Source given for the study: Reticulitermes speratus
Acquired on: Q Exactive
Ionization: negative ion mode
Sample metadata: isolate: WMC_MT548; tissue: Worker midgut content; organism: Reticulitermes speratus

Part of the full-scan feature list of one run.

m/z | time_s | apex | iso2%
366.8860 | 479 | 1.6e4 | -
500.7829 | 479 | 1.6e4 | -
275.1683 | 481 | 3.8e4 | -
292.9672 | 481 | 1.7e4 | -
291.9109 | 481 | 1.5e4 | -
416.8779 | 481 | 1.4e4 | -
326.8518 | 482 | 2.4e4 | -
459.8372 | 482 | 1.9e4 | -
350.9231 | 482 | 1.5e4 | -
321.9204 | 482 | 1.4e4 | -
521.8101 | 484 | 1.6e4 | -
444.9101 | 484 | 1.5e4 | -
295.9153 | 486 | 1.7e4 | -
232.9141 | 486 | 1.5e4 | -
289.9362 | 486 | 1.5e4 | -
495.8429 | 486 | 1.4e4 | -
430.9206 | 486 | 1.4e4 | -
262.9116 | 488 | 2.3e4 | -
333.8945 | 488 | 1.6e4 | -
375.8772 | 489 | 2.0e4 | -
381.8588 | 489 | 1.5e4 | -
478.8499 | 489 | 1.4e4 | -
252.9964 | 491 | 1.7e4 | -
299.8819 | 491 | 1.6e4 | -
313.2384 | 491 | 1.4e4 | -
300.9118 | 491 | 1.4e4 | -
357.0606 | 491 | 1.3e4 | -
472.9043 | 493 | 1.6e4 | -
359.9732 | 493 | 1.6e4 | -
466.8158 | 493 | 1.6e4 | -
566.7719 | 493 | 1.5e4 | -
498.7840 | 495 | 2.3e4 | -
550.7976 | 495 | 2.1e4 | -
404.8466 | 495 | 2.0e4 | -
296.9471 | 495 | 1.7e4 | -
296.8995 | 495 | 1.5e4 | -
340.8550 | 495 | 1.5e4 | -
380.8653 | 495 | 1.4e4 | -
400.8573 | 495 | 1.3e4 | -
368.8993 | 497 | 1.5e4 | -
